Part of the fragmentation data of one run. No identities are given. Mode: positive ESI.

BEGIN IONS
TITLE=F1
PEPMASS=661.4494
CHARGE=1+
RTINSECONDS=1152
184.0735 100
619.4274 76
620.4328 27
625.4744 10
624.4606 10
END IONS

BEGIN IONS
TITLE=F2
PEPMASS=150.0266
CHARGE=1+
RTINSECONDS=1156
150.0268 100
122.0316 13
121.0284 2
66.0417 1
112.0471 1
94.0364 1
99.0393 1
65.0380 1
END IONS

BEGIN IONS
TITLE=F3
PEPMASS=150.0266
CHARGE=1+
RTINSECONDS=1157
150.0269 100
122.0317 13
121.0286 2
66.0415 1
112.0472 1
94.0365 1
END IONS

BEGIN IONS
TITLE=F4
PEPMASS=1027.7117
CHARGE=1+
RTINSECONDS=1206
483.3750 100
532.0299 77
269.1134 77
460.4174 76
100.0396 74
198.1370 74
583.5818 73
127.0186 72
995.3426 71
416.9149 69
677.9613 69
643.5667 68
71.9517 67
71.9287 67
215.8651 66
END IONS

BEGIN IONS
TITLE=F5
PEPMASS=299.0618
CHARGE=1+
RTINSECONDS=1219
281.1899 100
284.1206 95
271.2058 74
271.1467 64
95.0850 56
257.1328 56
END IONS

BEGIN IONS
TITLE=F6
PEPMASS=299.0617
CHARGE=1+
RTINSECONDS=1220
284.1207 100
117.0543 79
197.1326 78
93.0697 70
281.1925 68
284.1558 67
183.1163 58
271.1105 58
211.1117 57
211.1477 57
81.0700 57
281.1566 55
271.1499 54
201.1276 53
121.0649 52
62.0128 51
243.1376 50
239.1796 41
267.1179 39
135.1170 38
END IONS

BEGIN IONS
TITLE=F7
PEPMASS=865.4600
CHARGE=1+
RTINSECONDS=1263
739.4340 100
695.4367 42
738.4268 36
737.4462 31
694.4271 26
354.8954 20
269.9623 19
493.9247 19
88.9861 18
703.6146 18
327.7924 17
523.3075 16
610.5951 16
526.0833 16
510.2963 16
83.8787 16
242.0052 16
237.0402 15
54.0185 15
86.9626 15
END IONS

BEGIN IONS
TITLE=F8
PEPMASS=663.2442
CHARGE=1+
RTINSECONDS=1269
527.2234 100
555.2213 50
590.2385 46
500.2207 46
528.2283 42
531.2191 40
546.2429 36
545.2361 35
571.2183 35
631.2473 30
526.2164 28
544.2278 27
572.2228 22
559.2385 21
587.2513 20
556.2245 18
499.2155 18
591.2411 17
495.1820 17
530.2113 17
501.2271 17
540.1975 14
END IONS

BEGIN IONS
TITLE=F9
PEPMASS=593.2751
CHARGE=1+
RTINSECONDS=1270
533.2546 100
460.2259 10
461.2411 8
533.1896 7
505.2349 7
447.2268 6
492.2650 5
473.2386 4
END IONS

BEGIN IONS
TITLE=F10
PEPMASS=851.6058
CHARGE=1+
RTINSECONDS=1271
184.0737 100
62.9128 37
658.8300 37
226.8978 33
END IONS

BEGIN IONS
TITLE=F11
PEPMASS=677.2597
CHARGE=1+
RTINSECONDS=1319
526.1987 100
545.2173 90
585.2313 72
527.2059 61
604.2499 49
544.2095 48
645.2586 46
558.2320 45
554.1944 42
525.1929 38
557.2355 33
572.2216 31
589.2088 29
613.2281 29
586.2336 29
559.2326 24
553.1852 23
546.2232 21
605.2539 18
571.2144 18
646.2394 17
540.1946 16
END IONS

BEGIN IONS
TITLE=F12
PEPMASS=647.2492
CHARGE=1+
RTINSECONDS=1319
560.2610 100
501.2282 92
497.1971 63
500.2346 56
529.2389 44
528.2303 30
496.1906 23
555.2213 22
560.1724 14
513.1971 14
485.2090 10
523.1929 7
233.1542 6
545.2357 6
456.2432 5
527.2205 5
529.1609 5
127.1211 5
END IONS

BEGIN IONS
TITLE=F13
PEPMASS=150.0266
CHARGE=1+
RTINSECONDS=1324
150.0267 100
122.0317 12
121.0283 2
94.0365 1
112.0471 1
111.0432 1
END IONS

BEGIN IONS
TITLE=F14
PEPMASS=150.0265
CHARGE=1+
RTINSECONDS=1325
150.0267 100
122.0316 12
121.0281 2
112.0469 1
94.0364 1
66.0414 1
END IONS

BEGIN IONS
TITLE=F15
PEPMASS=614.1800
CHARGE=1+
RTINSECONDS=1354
91.0572 100
301.0594 40
241.0917 37
167.0557 34
239.0948 29
287.0094 22
93.0538 22
357.0674 22
270.9756 19
299.0622 19
240.0941 18
305.0165 18
302.0607 15
169.0518 15
300.0626 14
285.0091 14
420.9957 14
359.0668 14
303.0578 13
422.9964 13
358.0718 12
303.0205 11
END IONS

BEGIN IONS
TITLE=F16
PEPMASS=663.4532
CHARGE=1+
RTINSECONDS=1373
495.2650 100
439.2026 82
383.1413 25
422.2745 12
551.3467 10
421.2715 9
560.1604 8
656.5336 5
575.4567 5
184.0580 5
113.9031 5
375.8040 5
396.3331 5
END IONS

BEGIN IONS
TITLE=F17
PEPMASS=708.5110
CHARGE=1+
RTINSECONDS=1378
227.2003 100
236.1488 78
495.2794 65
498.3931 23
472.3635 23
439.2033 18
446.3462 18
551.3466 13
144.1019 11
480.3802 9
428.3356 8
454.3524 8
495.2090 6
END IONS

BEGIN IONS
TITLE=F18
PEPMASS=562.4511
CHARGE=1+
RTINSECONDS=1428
562.4446 100
334.2357 31
320.2198 28
348.2513 27
239.1280 2
142.8628 2
234.1817 2
223.9739 2
197.9662 2
58.9658 2
457.4127 2
89.0194 2
54.9119 2
END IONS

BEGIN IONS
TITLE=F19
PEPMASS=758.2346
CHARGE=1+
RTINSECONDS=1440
299.0619 100
359.0285 57
167.0556 57
91.0573 42
239.0951 30
225.0425 25
344.9768 23
149.0447 16
281.0511 11
285.0091 9
227.0221 8
342.9988 7
114.0728 7
355.0724 7
303.0207 6
286.9908 5
223.0630 5
221.0825 5
415.0405 5
END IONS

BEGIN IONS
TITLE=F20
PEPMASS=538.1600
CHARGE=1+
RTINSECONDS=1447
301.0591 100
299.0617 89
167.0554 63
300.0622 41
346.9743 33
91.0572 30
169.0517 18
149.0447 17
361.0257 16
344.9742 12
168.0557 11
239.0953 11
345.9771 8
241.0921 7
359.0265 7
417.0373 6
283.0500 6
281.0485 6
151.0411 6
223.0631 5
114.0733 5
225.0432 5
END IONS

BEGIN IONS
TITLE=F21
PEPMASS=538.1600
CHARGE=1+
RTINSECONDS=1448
301.0594 100
299.0619 79
167.0555 55
300.0623 39
346.9742 30
91.0572 27
149.0449 17
169.0518 15
361.0266 14
344.9745 12
239.0951 11
168.0553 10
345.9770 9
417.0359 6
241.0922 6
225.0422 6
151.0414 5
281.0509 5
359.0295 5
223.0641 4
93.0541 4
END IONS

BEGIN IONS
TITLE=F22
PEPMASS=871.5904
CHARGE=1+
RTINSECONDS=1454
533.2544 100
593.2971 56
592.2879 34
459.2209 17
533.1910 9
593.2006 8
460.2344 5
492.2643 4
END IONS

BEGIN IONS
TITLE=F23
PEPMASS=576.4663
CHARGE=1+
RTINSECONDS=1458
334.2354 100
348.2510 20
443.7068 5
END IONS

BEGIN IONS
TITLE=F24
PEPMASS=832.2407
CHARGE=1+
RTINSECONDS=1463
299.0621 100
239.0954 73
167.0556 67
91.0573 39
359.0286 38
285.0097 33
355.0694 30
344.9774 29
225.0439 27
303.0197 21
419.0002 18
221.0847 16
149.0448 15
268.9791 15
281.0533 13
227.0221 11
373.0868 10
73.0471 8
286.9901 7
283.0293 7
693.2830 5
111.0902 5
END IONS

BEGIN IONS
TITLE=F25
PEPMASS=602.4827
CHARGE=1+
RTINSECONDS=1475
362.2664 100
348.2511 18
480.0919 5
67.9057 5
END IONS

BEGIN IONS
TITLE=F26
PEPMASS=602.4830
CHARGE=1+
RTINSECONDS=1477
362.2664 100
348.2570 5
362.2089 4
END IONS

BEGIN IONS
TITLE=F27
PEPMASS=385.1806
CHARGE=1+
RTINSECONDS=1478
385.1842 100
178.9274 7
266.8304 7
191.0285 6
146.1931 6
325.9554 6
198.2303 6
60.8987 5
94.0382 5
END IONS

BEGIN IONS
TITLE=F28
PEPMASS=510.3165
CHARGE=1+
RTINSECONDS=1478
248.1645 100
132.0806 71
510.3110 67
136.0391 31
398.1906 11
365.4412 5
177.1139 4
335.2258 4
89.9786 4
END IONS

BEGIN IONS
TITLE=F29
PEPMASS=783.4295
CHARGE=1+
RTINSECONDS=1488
555.2376 100
270.9858 40
329.0277 39
556.2237 29
273.1801 27
555.1511 9
288.9964 8
555.1133 6
453.2824 5
END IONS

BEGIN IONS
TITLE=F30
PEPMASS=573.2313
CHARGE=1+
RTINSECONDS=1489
573.2314 100
270.9860 37
345.0228 8
198.9640 4
288.9965 4
271.9891 3
228.9756 2
END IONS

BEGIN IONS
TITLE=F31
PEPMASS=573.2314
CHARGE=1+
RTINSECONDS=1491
573.2316 100
270.9861 38
345.0229 11
288.9966 6
198.9644 6
271.9894 2
228.9756 2
END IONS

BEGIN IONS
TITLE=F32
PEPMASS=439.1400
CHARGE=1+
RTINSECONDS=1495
234.0710 100
221.0634 87
235.0790 56
434.1307 53
248.0867 38
233.0637 30
220.0555 29
193.0313 28
313.0200 24
336.1624 22
209.0271 22
276.1196 20
275.1109 19
411.1148 19
355.0683 19
195.0111 19
301.0189 16
207.0476 16
219.0489 15
219.0648 14
416.1216 14
232.0768 13
END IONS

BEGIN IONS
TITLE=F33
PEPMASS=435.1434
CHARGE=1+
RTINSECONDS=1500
407.1187 100
412.1241 27
369.0822 26
389.1070 22
430.1348 20
367.0671 14
351.0712 7
387.0984 6
269.1009 6
267.0839 6
407.0747 5
91.0544 5
365.0779 4
285.0956 4
END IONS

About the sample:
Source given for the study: environmental samples
MS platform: Q Exactive
Preparation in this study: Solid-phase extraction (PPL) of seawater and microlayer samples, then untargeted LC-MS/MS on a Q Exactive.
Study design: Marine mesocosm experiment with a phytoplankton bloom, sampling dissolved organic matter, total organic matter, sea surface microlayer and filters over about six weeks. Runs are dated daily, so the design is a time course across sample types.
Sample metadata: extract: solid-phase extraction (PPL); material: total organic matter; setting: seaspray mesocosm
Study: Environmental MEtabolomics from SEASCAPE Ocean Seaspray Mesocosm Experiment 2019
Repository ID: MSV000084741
